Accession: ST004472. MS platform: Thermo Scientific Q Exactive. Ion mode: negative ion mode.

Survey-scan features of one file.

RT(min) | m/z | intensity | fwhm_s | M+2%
8.02 | 304.149 | 2.8e5 | 6 | -
8.02 | 158.040 | 1.4e5 | 16 | -
8.03 | 411.107 | 4.6e5 | 10 | 33
8.03 | 114.031 | 2.7e5 | 15 | -
8.03 | 118.969 | 1.4e5 | 53 | -
8.04 | 130.996 | 1.9e5 | 24 | -
8.04 | 141.980 | 1.9e5 | 10 | -
8.04 | 85.029 | 1.7e5 | 55 | -
8.04 | 129.019 | 7.3e5 | 17 | -
8.04 | 193.013 | 5.8e5 | 13 | 34
8.04 | 116.972 | 3.9e5 | 60 | -
8.04 | 276.977 | 3.5e5 | 9 | -
8.04 | 132.012 | 3.1e5 | 17 | -
8.04 | 128.999 | 2.9e5 | 22 | -
8.04 | 117.019 | 2.5e5 | 77 | -
8.04 | 272.034 | 2.1e5 | 11 | -
8.04 | 319.139 | 1.1e5 | 13 | -
8.05 | 235.072 | 7.3e5 | 6 | -
8.05 | 173.004 | 7.2e5 | 78 | -
8.05 | 118.041 | 1.5e5 | 29 | -
8.05 | 115.003 | 1.3e5 | 25 | -
8.05 | 214.072 | 1.3e5 | 7 | -
8.05 | 278.974 | 1.2e5 | 10 | -
8.05 | 208.985 | 4.8e5 | 23 | -
8.05 | 191.019 | 1.8e5 | 18 | -
8.06 | 150.056 | 1.8e5 | 17 | -
8.06 | 293.078 | 1.8e5 | 7 | -
8.06 | 366.141 | 1.6e5 | 5 | -
8.06 | 190.037 | 4.0e5 | 28 | -
8.06 | 205.050 | 2.3e5 | 21 | -
8.06 | 170.024 | 1.9e5 | 10 | -
8.06 | 146.024 | 1.2e5 | 241 | -
8.06 | 195.088 | 1.2e5 | 9 | -
8.07 | 155.911 | 3.6e5 | 11 | 73
8.07 | 243.098 | 3.4e5 | 10 | -
8.07 | 226.012 | 1.8e5 | 28 | -
8.07 | 148.040 | 1.5e5 | 21 | -
8.08 | 297.031 | 2.6e5 | 10 | 40
8.08 | 194.045 | 2.2e5 | 20 | -
8.08 | 173.009 | 1.6e5 | 25 | -
8.08 | 210.982 | 1.6e5 | 22 | -
8.08 | 265.037 | 1.4e5 | 8 | -
8.08 | 192.030 | 1.3e5 | 20 | -
8.08 | 258.055 | 8.5e5 | 25 | -
8.08 | 142.998 | 5.6e5 | 26 | -
8.08 | 227.067 | 2.7e5 | 12 | -
8.08 | 329.152 | 2.6e5 | 18 | 31
8.09 | 224.067 | 4.4e5 | 23 | -
8.09 | 321.112 | 1.4e5 | 7 | -
8.10 | 287.964 | 3.0e5 | 7 | -
8.11 | 294.032 | 3.7e5 | 21 | -
8.12 | 136.891 | 6.2e5 | 29 | -
8.13 | 135.894 | 2.2e5 | 28 | -
8.13 | 296.029 | 1.4e5 | 21 | -
8.13 | 274.002 | 1.4e5 | 9 | -
8.13 | 375.131 | 1.1e5 | 15 | -
8.13 | 305.056 | 6.7e5 | 16 | -
8.13 | 341.032 | 4.3e5 | 15 | -
8.13 | 220.032 | 2.2e5 | 13 | -
8.13 | 343.029 | 1.6e5 | 14 | -
8.13 | 197.042 | 1.6e5 | 14 | -
8.13 | 435.151 | 1.2e5 | 14 | -
8.14 | 223.029 | 2.2e5 | 30 | -
8.14 | 225.026 | 2.0e5 | 30 | -
8.15 | 71.013 | 1.7e5 | 56 | -
8.19 | 106.041 | 1.1e5 | 3 | -
8.20 | 87.045 | 3.0e5 | 62 | -
8.20 | 256.039 | 1.7e5 | 12 | -
8.22 | 373.034 | 1.7e5 | 10 | -
8.23 | 73.029 | 8.4e5 | 76 | -
8.28 | 101.061 | 3.9e5 | 77 | -
8.28 | 246.056 | 2.1e5 | 30 | -
8.28 | 321.051 | 1.7e5 | 27 | -
8.28 | 356.171 | 1.1e5 | 31 | -
8.28 | 129.055 | 2.2e5 | 64 | -
8.28 | 236.004 | 1.3e5 | 33 | -
8.28 | 97.965 | 1.2e5 | 46 | -
8.29 | 632.300 | 2.7e5 | 11 | -
8.31 | 309.043 | 3.0e5 | 24 | -
8.31 | 243.135 | 1.5e5 | 7 | -
8.33 | 111.020 | 4.4e5 | 13 | -
8.34 | 249.098 | 1.3e5 | 8 | -
8.34 | 155.009 | 6.9e5 | 10 | -
8.37 | 336.062 | 1.5e5 | 25 | -
8.37 | 239.987 | 1.1e5 | 10 | -
8.37 | 273.066 | 5.0e5 | 26 | -
8.40 | 156.018 | 1.5e5 | 44 | -
8.42 | 83.025 | 4.6e5 | 55 | -
8.43 | 130.051 | 6.9e5 | 9 | -
8.43 | 250.047 | 1.5e5 | 38 | -
8.44 | 276.066 | 2.5e5 | 8 | -
8.45 | 121.944 | 1.8e5 | 87 | -
8.45 | 74.024 | 1.1e5 | 2 | -
8.49 | 106.041 | 1.3e5 | 1 | -
8.50 | 89.051 | 1.9e5 | 13 | -
8.50 | 176.002 | 1.7e5 | 12 | -
8.51 | 307.112 | 1.7e5 | 9 | -
8.51 | 124.984 | 5.6e5 | 15 | -
8.51 | 162.042 | 1.8e5 | 27 | -
8.51 | 183.037 | 1.1e5 | 39 | -
8.53 | 267.095 | 3.9e5 | 10 | -
8.55 | 127.001 | 1.4e5 | 66 | -
8.55 | 201.124 | 1.3e5 | 11 | -
8.57 | 185.043 | 1.5e5 | 11 | -
8.60 | 115.076 | 3.0e5 | 96 | -
8.61 | 103.007 | 1.5e5 | 2 | -
8.64 | 106.041 | 1.4e5 | 1 | -
8.67 | 190.043 | 7.4e5 | 11 | -
8.67 | 151.026 | 4.0e5 | 9 | -
8.68 | 144.103 | 1.6e5 | 23 | -
8.70 | 174.017 | 2.0e5 | 10 | -
8.70 | 191.044 | 1.1e5 | 11 | -
8.70 | 99.009 | 3.5e5 | 13 | -
8.71 | 267.073 | 2.7e5 | 29 | -
8.73 | 164.139 | 2.4e5 | 2 | -
8.80 | 130.051 | 2.8e5 | 9 | -
8.80 | 164.003 | 3.6e5 | 5 | -
8.81 | 242.150 | 1.1e5 | 8 | -
8.82 | 143.107 | 2.9e5 | 54 | -
8.82 | 88.040 | 1.9e5 | 5 | -
8.82 | 164.140 | 3.1e5 | 1 | -
8.84 | 219.077 | 1.2e5 | 14 | -
8.84 | 85.999 | 5.4e5 | 58 | -
8.84 | 164.138 | 4.2e5 | 2 | -
8.87 | 88.040 | 4.2e5 | 3 | -
8.87 | 106.041 | 1.7e5 | 2 | -
8.88 | 171.139 | 2.5e5 | 323 | -
8.88 | 217.997 | 3.8e5 | 3 | -
8.88 | 281.249 | 1.4e5 | 4 | -
8.89 | 71.013 | 1.5e5 | 3 | -
8.90 | 218.208 | 5.9e5 | 2 | -
8.90 | 164.140 | 4.7e5 | 4 | -
8.91 | 199.170 | 1.9e5 | 307 | -
8.91 | 400.054 | 1.2e5 | 9 | -
8.92 | 146.082 | 8.3e5 | 9 | -
8.92 | 88.040 | 5.9e5 | 6 | -
8.92 | 322.077 | 4.8e5 | 10 | -
8.92 | 445.199 | 3.0e5 | 6 | -
8.92 | 278.058 | 1.8e5 | 9 | -
8.92 | 364.123 | 1.5e5 | 9 | -
8.92 | 334.020 | 1.1e5 | 8 | -
8.92 | 303.080 | 7.1e5 | 9 | -
8.92 | 276.061 | 5.1e5 | 9 | -
8.92 | 134.047 | 3.9e5 | 4 | -
8.92 | 303.029 | 3.4e5 | 12 | -
8.93 | 300.106 | 2.6e5 | 7 | -
8.93 | 321.080 | 1.3e5 | 10 | -
8.94 | 119.035 | 3.1e5 | 5 | -
8.94 | 166.078 | 2.2e5 | 25 | -
8.94 | 389.290 | 1.4e5 | 168 | -
8.94 | 138.019 | 3.8e5 | 60 | -
8.95 | 129.092 | 1.7e5 | 305 | -
8.98 | 281.248 | 1.3e5 | 5 | -
8.98 | 217.998 | 4.3e5 | 4 | -
8.99 | 285.085 | 1.4e5 | 22 | -
8.99 | 116.050 | 2.9e5 | 23 | -
9.00 | 246.074 | 7.5e5 | 28 | -
9.00 | 158.061 | 2.0e5 | 23 | -
9.01 | 164.003 | 6.5e5 | 4 | -
9.01 | 138.019 | 3.4e5 | 7 | -
9.01 | 261.041 | 1.3e5 | 21 | -
9.03 | 119.050 | 1.2e5 | 22 | -
9.04 | 200.048 | 1.2e5 | 26 | -
9.04 | 115.040 | 3.8e5 | 7 | -
9.04 | 92.928 | 3.2e5 | 31 | -
9.04 | 130.039 | 1.6e5 | 4 | -
9.05 | 351.132 | 1.1e5 | 16 | -
9.06 | 199.037 | 4.5e5 | 8 | -
9.06 | 130.134 | 3.0e5 | 2 | -
9.08 | 618.175 | 1.1e5 | 8 | -
9.08 | 164.005 | 6.4e5 | 4 | -
9.09 | 130.040 | 3.9e5 | 3 | -
9.09 | 165.068 | 2.2e5 | 25 | -
9.10 | 164.137 | 5.0e5 | 2 | -
9.10 | 286.911 | 1.7e5 | 29 | -
9.11 | 260.059 | 3.0e5 | 29 | -
9.11 | 222.030 | 2.5e5 | 28 | -
9.11 | 115.040 | 3.9e5 | 2 | -
9.11 | 94.925 | 2.1e5 | 36 | -
9.12 | 209.949 | 3.6e5 | 23 | -
9.12 | 164.002 | 3.6e5 | 1 | -
9.13 | 130.038 | 3.2e5 | 2 | -
9.14 | 141.070 | 1.2e5 | 8 | -
9.17 | 115.040 | 3.7e5 | 3 | -
9.17 | 130.039 | 7.9e5 | 2 | -
9.18 | 164.003 | 5.1e5 | 6 | -
9.18 | 138.019 | 3.7e5 | 10 | -
9.19 | 105.989 | 8.2e5 | 97 | -
9.19 | 218.001 | 1.2e5 | 6 | -
9.20 | 302.106 | 3.0e5 | 22 | -
9.20 | 103.040 | 2.0e5 | 1 | -
9.20 | 119.947 | 5.1e5 | 83 | -
9.20 | 218.205 | 1.3e5 | 10 | -
9.21 | 226.012 | 1.2e5 | 32 | -
9.22 | 74.024 | 1.3e5 | 5 | -
9.23 | 73.029 | 4.3e5 | 7 | -
9.23 | 164.139 | 4.0e5 | 5 | -
9.24 | 141.070 | 1.2e5 | 7 | -
9.24 | 119.035 | 7.6e5 | 31 | -
9.24 | 317.148 | 1.4e5 | 20 | -
